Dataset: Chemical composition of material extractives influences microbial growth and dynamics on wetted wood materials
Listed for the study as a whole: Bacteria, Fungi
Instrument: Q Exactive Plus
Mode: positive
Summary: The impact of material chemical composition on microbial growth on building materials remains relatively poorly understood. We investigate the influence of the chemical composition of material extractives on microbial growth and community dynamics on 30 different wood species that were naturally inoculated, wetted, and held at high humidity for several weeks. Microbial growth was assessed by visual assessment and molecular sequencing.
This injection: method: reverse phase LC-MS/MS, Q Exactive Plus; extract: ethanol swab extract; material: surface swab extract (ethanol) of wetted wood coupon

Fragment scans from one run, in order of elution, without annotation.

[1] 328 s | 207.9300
S, 40-100%: m/z 84.9596, 73.0647
M, 10-40%: m/z 59.0493, 125.9863
W, 0-10%: m/z 57.0700, 184.9692, 55.9345

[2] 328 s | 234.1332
S, 40-100%: m/z 217.1067, 173.0806, 155.0700
M, 10-40%: m/z 111.0438, 199.0967, 189.0211
W, 0-10%: m/z 218.1106, 163.0051, 207.0310, 179.1071, 113.9638, 101.0593, 100.1118

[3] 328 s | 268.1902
S, 40-100%: m/z 195.1014, 177.0909
M, 10-40%: m/z 163.0753, 98.9840
W, 0-10%: m/z 161.0961, 229.9464, 238.2734, 76.0858, 55.0781, 69.0098

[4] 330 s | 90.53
S, 40-100%: m/z 56.9650
M, 10-40%: m/z 72.9370, 65.0386, 72.0807, 61.0073
W, 0-10%: m/z 70.0124, 70.9804

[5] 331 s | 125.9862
S, 40-100%: m/z 84.9595, 81.0697, 89.9398
M, 10-40%: m/z 67.9350, 109.0648, 79.0540, 111.0206, 109.1010, 85.9452, 80.9927, 84.9375, 67.0542, 81.0332, 109.0282, 108.9612, 83.0492
W, 0-10%: m/z 56.9650, 85.0648, 55.0544, 78.9969, 69.0335, 99.0804

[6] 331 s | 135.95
S, 40-100%: m/z 73.0647
M, 10-40%: m/z 89.0596
W, 0-10%: m/z 74.0680, 72.9369, 118.0318, 74.9526, 56.9422, 75.0259, 107.0489, 117.0909

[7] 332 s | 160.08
S, 40-100%: m/z 113.9636
M, 10-40%: m/z 97.9687, 118.0317, 75.0260, 72.9371, 92.0525, 141.9585, 133.0647
W, 0-10%: m/z 56.9425, 127.9791, 74.0420, 55.9347, 96.9610, 128.9506

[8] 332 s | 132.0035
S, 40-100%: m/z 72.9371, 113.9636, 115.9640
M, 10-40%: m/z 117.9593, 75.0261, 78.9988, 88.0042, 79.9964, 73.0645, 87.0438, 89.0018
W, 0-10%: m/z 90.9474, 98.9611, 105.0695, 86.0598, 71.9400, 127.9789

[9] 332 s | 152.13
S, 40-100%: m/z 73.0647, 89.0596
M, 10-40%: m/z 135.1014, 117.0908
W, 0-10%: m/z 125.0598, 107.0852, 93.0698, 95.0490, 111.0441, 74.0678, 93.0333, 78.9970, 123.0441, 111.9682, 59.0492

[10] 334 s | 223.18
S, 40-100%: m/z 149.0233
M, 10-40%: m/z 129.1386, 177.0546
W, 0-10%: m/z 95.0491, 150.0268, 141.9586, 67.0543, 113.9636, 137.9640

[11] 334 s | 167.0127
S, 40-100%: m/z 84.9596
M, 10-40%: m/z 105.9629, 73.0647
W, 0-10%: m/z 149.0233, 142.9667, 126.9717, 111.0206, 149.0444, 125.9862, 124.9558, 108.9613, 59.0491, 107.0851, 126.9553, 85.9453

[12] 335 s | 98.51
S, 40-100%: m/z 56.9650, 81.0698, 70.0126
M, 10-40%: m/z 61.0075, 72.9371, 88.0042, 79.0179, 71.0491, 79.0542
W, 0-10%: m/z 77.9985, 78.9985, 90.9478, 70.9802, 60.9866, 87.0040

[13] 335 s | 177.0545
S, 40-100%: m/z 149.0231
M, 10-40%: m/z 96.9608, 128.9505, 117.9346, 135.9452
W, 0-10%: m/z 114.9713, 55.9346, 113.9635, 107.9502, 150.0264, 89.9398, 70.9578, 158.9611, 159.9454, 118.0315

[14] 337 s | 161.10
S, 40-100%: m/z 84.9596, 133.0645
M, 10-40%: m/z 113.9636, 118.0317, 99.9689, 75.0260, 92.0527, 98.9612, 117.9795, 114.9565
W, 0-10%: m/z 115.9642, 97.9690, 72.9370, 125.9862, 117.0703, 136.0427, 114.9653, 101.0599, 116.9719, 56.9423, 119.9571

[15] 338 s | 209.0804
S, 40-100%: m/z 84.9596
M, 10-40%: m/z 59.0490, 125.9860
W, 0-10%: m/z 95.0489, 121.1005, 160.9753, 135.1156, 57.0701, 73.0645

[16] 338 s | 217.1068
S, 40-100%: m/z 155.0700, 173.0807, 217.1064, 111.0439
M, 10-40%: m/z 83.0491, 69.0699, 101.0595
W, 0-10%: m/z 199.0963, 174.0836, 111.1165, 89.0594, 83.0850, 55.0542, 156.0735, 181.0852, 157.9656, 129.0540

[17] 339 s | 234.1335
S, 40-100%: m/z 217.1068, 173.0808
M, 10-40%: m/z 155.0702, 111.0440, 189.0206, 218.1095
W, 0-10%: m/z 199.0964, 163.0048, 207.0310, 83.0489, 101.0594, 100.1117, 113.9633

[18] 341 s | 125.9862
S, 40-100%: m/z 84.9596, 81.0698, 89.9398
M, 10-40%: m/z 109.1013, 79.0541, 67.9347, 81.0333, 85.9452, 109.0647, 108.9613
W, 0-10%: m/z 80.9925, 83.0490, 67.0542, 107.9503, 84.9372, 111.0205, 69.0699, 71.0493, 82.0173, 99.0029, 97.0282, 109.0284

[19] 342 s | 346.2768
S, 40-100%: m/z 75.0260, 286.2193
M, 10-40%: m/z 185.0805, 304.2301, 153.0546, 117.0728
W, 0-10%: m/z 93.0365, 242.2299

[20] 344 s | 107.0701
S, 40-100%: m/z 91.0541, 79.0540, 105.0696
M, 10-40%: m/z 89.9396, 56.9648
W, 0-10%: m/z 93.0572, 85.9773, 67.9177

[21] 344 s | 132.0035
S, 40-100%: m/z 72.9370, 113.9635
M, 10-40%: m/z 115.9640, 75.0261, 88.0042, 117.9592, 73.0646, 78.9989, 87.0439, 89.0017
W, 0-10%: m/z 90.9475, 79.9965, 105.0697, 98.9611

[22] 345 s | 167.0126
S, 40-100%: m/z 84.9595
M, 10-40%: m/z 73.0647, 105.9628
W, 0-10%: m/z 111.0203, 124.9561, 149.0448, 59.0493, 126.9717, 149.0235, 142.9669, 85.9454, 125.9862, 108.9613, 105.0334, 113.9402, 121.1010, 125.9638, 107.0854, 126.9555

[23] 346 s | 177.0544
S, 40-100%: m/z 149.0231
M, 10-40%: m/z 128.9505, 96.9608, 117.9346, 135.9452, 114.9714
W, 0-10%: m/z 55.9346, 113.9636, 107.9503, 158.9609, 89.9397, 70.9578, 150.0264

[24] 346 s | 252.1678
S, 40-100%: m/z 120.0569, 149.0232
M, 10-40%: m/z 163.0755, 59.0493
W, 0-10%: m/z 105.0335, 98.9837, 121.0603, 101.0600, 216.1051, 152.0463

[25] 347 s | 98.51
S, 40-100%: m/z 56.9650, 81.0697
M, 10-40%: m/z 70.0125, 61.0074, 72.9370, 71.0491, 79.0542, 79.0176, 88.0042
W, 0-10%: m/z 87.0037, 78.9987, 77.9985, 90.9474, 70.9803, 80.9925

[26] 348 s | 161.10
S, 40-100%: m/z 84.9596, 133.0647, 118.0318
M, 10-40%: m/z 113.9637, 75.0260, 99.9691, 92.0525, 117.9793, 98.9612, 97.9686, 114.9561, 72.9370
W, 0-10%: m/z 117.0700, 125.9860, 115.9634, 114.9652, 74.0417, 101.0598

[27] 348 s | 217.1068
S, 40-100%: m/z 155.0700, 173.0807, 217.1064, 111.0439
M, 10-40%: m/z 83.0490, 69.0699
W, 0-10%: m/z 101.0596, 111.1167, 199.0966, 156.0733, 89.0595, 55.0543, 127.0749, 174.0838, 96.9606, 157.9655

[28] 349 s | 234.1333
S, 40-100%: m/z 217.1068, 173.0807
M, 10-40%: m/z 155.0701, 111.0439, 189.0201, 199.0963
W, 0-10%: m/z 83.0489, 218.1106, 207.0314, 99.9604, 163.0053, 100.1120, 101.0594, 111.0803, 179.1064, 144.9940

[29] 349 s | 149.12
S, 40-100%: m/z 73.0647, 59.0494, 121.0283, 132.0034, 130.9663
M, 10-40%: m/z 89.9398, 104.0085, 105.0335, 122.0192
W, 0-10%: m/z 84.9598, 113.9401, 65.0384, 112.9556, 80.9925, 93.0332, 72.9370, 131.0491

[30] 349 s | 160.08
S, 40-100%: m/z 113.9637
M, 10-40%: m/z 118.0318, 97.9687, 75.0260, 72.9371, 92.0525, 133.0646, 141.9587
W, 0-10%: m/z 56.9425, 127.9790, 136.0425, 117.0697, 114.9649, 128.9506, 90.9476

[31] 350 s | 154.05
S, 40-100%: m/z 136.0392, 113.9636, 154.0497, 72.9371
M, 10-40%: m/z 117.9346, 135.9452, 109.1010, 107.9503, 95.0855, 89.9400, 55.9347
W, 0-10%: m/z 67.0544, 81.0700, 118.9428, 95.0492, 137.0429, 90.9475, 93.0697, 127.9791, 125.0596, 74.9526, 109.0646

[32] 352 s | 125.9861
S, 40-100%: m/z 84.9596, 81.0698, 89.9398
M, 10-40%: m/z 109.1010, 109.0648, 79.0540, 67.9347, 67.0543
W, 0-10%: m/z 85.0645, 85.9454, 80.9925, 107.0855, 83.0491, 108.9610, 111.0205, 81.0334, 109.0282, 84.9373, 72.9369, 71.0491, 99.0028, 56.9648

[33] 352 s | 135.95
S, 40-100%: m/z 73.0648
M, 10-40%: m/z 89.0597
W, 0-10%: m/z 74.0681, 72.9371, 56.9423, 118.0318, 74.9526, 75.0259, 90.9475, 55.9345, 118.9426

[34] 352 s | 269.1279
S, 40-100%: m/z 195.1019, 177.0907, 251.1178
M, 10-40%: m/z 269.1286, 223.1217, 196.1017, 236.0947, 210.0926
W, 0-10%: m/z 161.0956, 163.0760, 252.1223, 183.0921, 178.0954, 95.9451, 80.0479, 144.9929, 64.0698, 61.0630

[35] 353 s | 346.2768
S, 40-100%: m/z 75.0260, 286.2193
M, 10-40%: m/z 185.0807, 304.2307, 117.0729, 153.0544
W, 0-10%: m/z 93.0365, 287.2226

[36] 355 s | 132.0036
S, 40-100%: m/z 72.9371, 113.9636
M, 10-40%: m/z 115.9639, 117.9594, 75.0260, 88.0042, 73.0647, 78.9989, 87.0439, 90.9476
W, 0-10%: m/z 105.0697, 89.0019, 79.9966

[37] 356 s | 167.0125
S, 40-100%: m/z 84.9596
M, 10-40%: m/z 73.0646, 105.9629
W, 0-10%: m/z 149.0239, 111.0204, 124.9565, 142.9669, 149.0446, 126.9719, 107.0855, 125.9859, 121.1010, 59.0492, 108.9612, 126.9553, 149.9526, 113.9403, 149.1322, 125.9639, 105.0334

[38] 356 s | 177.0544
S, 40-100%: m/z 149.0231
M, 10-40%: m/z 96.9608, 128.9506, 117.9347, 114.9713, 135.9453
W, 0-10%: m/z 55.9346, 107.9503, 113.9636, 150.0264, 89.9398, 158.9611, 70.9578, 118.0319, 75.0259, 159.9455

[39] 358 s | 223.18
S, 40-100%: m/z 149.0232
M, 10-40%: m/z 129.1384, 177.0544
W, 0-10%: m/z 95.0490, 150.0264, 141.9585, 67.0543, 137.9638, 113.9634

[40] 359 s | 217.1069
S, 40-100%: m/z 155.0700, 173.0806, 217.1065, 111.0439
M, 10-40%: m/z 83.0490, 69.0698, 101.0595
W, 0-10%: m/z 111.1165, 199.0963, 156.0735, 89.0596, 174.0840, 55.0542, 85.0645, 128.9505, 127.0749, 157.9659

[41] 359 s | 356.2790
S, 40-100%: m/z 161.0959, 249.1845, 176.1193, 177.0908
M, 10-40%: m/z 118.0776
W, 0-10%: m/z 250.1886, 160.1245, 175.1114, 162.0998, 135.0807, 133.1010, 159.0804

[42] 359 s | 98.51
S, 40-100%: m/z 56.9650, 81.0698, 61.0074
M, 10-40%: m/z 70.0125, 72.9370, 71.0490, 79.0178, 88.0041, 79.0540
W, 0-10%: m/z 77.9985, 87.0038, 78.9987, 90.9477, 70.9802, 60.9866

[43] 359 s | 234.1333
S, 40-100%: m/z 217.1068, 173.0807
M, 10-40%: m/z 155.0700, 111.0439, 189.0209
W, 0-10%: m/z 199.0965, 100.1119, 207.0319, 101.0596, 83.0489, 113.9637, 163.0051, 218.1107

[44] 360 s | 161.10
S, 40-100%: m/z 84.9595, 133.0647
M, 10-40%: m/z 118.0317, 113.9635, 75.0259, 92.0525, 99.9691, 117.9793, 98.9613, 117.0692
W, 0-10%: m/z 97.9685, 101.0594, 114.9652, 125.9857, 114.9559, 115.9639, 134.0682, 136.0420, 74.0418, 72.9369

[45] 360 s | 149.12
S, 40-100%: m/z 73.0647, 59.0494
M, 10-40%: m/z 121.0284, 132.0035, 130.9663, 89.9398, 104.0086
W, 0-10%: m/z 122.0195, 105.0333, 113.9403, 65.0384, 112.9555, 84.9595, 113.9632, 74.0678, 93.0332, 87.0439, 131.0488, 107.9500, 122.0315

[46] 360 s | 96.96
S, 40-100%: m/z 56.9650
M, 10-40%: m/z 70.0124, 79.0539
W, 0-10%: m/z 78.9966, 61.0073, 55.0543, 69.0335, 60.9865, 69.0444, 95.0494, 71.9399

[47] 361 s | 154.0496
S, 40-100%: m/z 136.0391, 113.9635
M, 10-40%: m/z 154.0496, 72.9370, 117.9346, 135.9452, 109.1010
W, 0-10%: m/z 89.9397, 107.9503, 55.9347, 95.0855, 137.0426, 90.9474, 67.0542, 81.0695, 93.0696

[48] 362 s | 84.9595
S, 40-100%: m/z 56.9648, 67.0541
M, 10-40%: m/z 84.9595, 57.0333

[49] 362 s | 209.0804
S, 40-100%: m/z 84.9596
M, 10-40%: m/z 59.0494, 125.9861
W, 0-10%: m/z 73.0647, 57.0701, 95.0487, 81.0697, 121.1008, 177.0543, 125.0594, 107.0851, 149.0595, 182.8383, 191.1452, 115.1226, 67.0546

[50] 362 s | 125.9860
S, 40-100%: m/z 84.9596, 81.0698, 89.9398
M, 10-40%: m/z 67.9348, 79.0542, 80.9925, 109.1012, 109.0647, 85.9451, 85.0646, 56.9649, 108.9611, 107.9504, 99.0031, 107.0853
W, 0-10%: m/z 67.0544, 81.0334, 109.0280, 78.9969, 55.0544, 71.9292, 83.0491

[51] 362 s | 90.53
S, 40-100%: m/z 56.9650
M, 10-40%: m/z 72.9370, 65.0386, 72.0807
W, 0-10%: m/z 70.0124, 70.9803, 61.0073, 79.0176

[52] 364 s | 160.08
S, 40-100%: m/z 113.9636
M, 10-40%: m/z 118.0317, 97.9687, 75.0260, 92.0525, 72.9371, 133.0647, 141.9584
W, 0-10%: m/z 56.9425, 136.0425, 127.9792, 96.9608, 74.0419, 117.0696, 55.9345, 114.9657

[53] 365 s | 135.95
S, 40-100%: m/z 73.0647
M, 10-40%: m/z 89.0595
W, 0-10%: m/z 118.0319, 74.0680, 72.9370

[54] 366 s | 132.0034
S, 40-100%: m/z 72.9370, 113.9636, 115.9640
M, 10-40%: m/z 88.0042, 117.9594, 75.0259, 78.9989, 73.0648, 79.9966, 89.0019, 87.0439
W, 0-10%: m/z 90.9474, 105.0697, 91.0541, 83.9965

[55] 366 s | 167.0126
S, 40-100%: m/z 84.9595
M, 10-40%: m/z 105.9627, 73.0647
W, 0-10%: m/z 149.0232, 142.9666, 149.0445, 124.9561, 111.0203, 126.9721, 125.9861, 59.0491, 107.0852, 108.9612, 113.9401, 85.9451, 105.0335

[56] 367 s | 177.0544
S, 40-100%: m/z 149.0231
M, 10-40%: m/z 96.9608, 128.9505, 117.9346, 114.9713, 135.9451
W, 0-10%: m/z 113.9635, 55.9346, 107.9502, 89.9398, 150.0264, 70.9578, 158.9610, 159.9455, 118.0319

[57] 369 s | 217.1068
S, 40-100%: m/z 155.0700, 173.0807, 217.1066, 111.0439
M, 10-40%: m/z 83.0491, 69.0699, 101.0596
W, 0-10%: m/z 199.0962, 111.1168, 156.0732, 174.0840, 89.0594, 129.0541, 128.9502, 55.0543, 96.9607

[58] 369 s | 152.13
S, 40-100%: m/z 73.0647, 89.0596, 135.1014
M, 10-40%: m/z 117.0908, 107.0853
W, 0-10%: m/z 93.0698, 125.0594, 111.9684, 59.0492, 111.0442, 95.0490, 109.0651, 74.0679, 93.0333, 81.0697

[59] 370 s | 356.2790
S, 40-100%: m/z 161.0958, 249.1845, 177.0909
M, 10-40%: m/z 176.1198, 118.0778
W, 0-10%: m/z 250.1879, 133.0641, 162.0996

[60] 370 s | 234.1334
S, 40-100%: m/z 217.1069, 173.0808, 155.0702
M, 10-40%: m/z 111.0440, 189.0211
W, 0-10%: m/z 199.0968, 83.0489, 218.1106, 100.1120, 207.0317, 101.0596, 117.9713
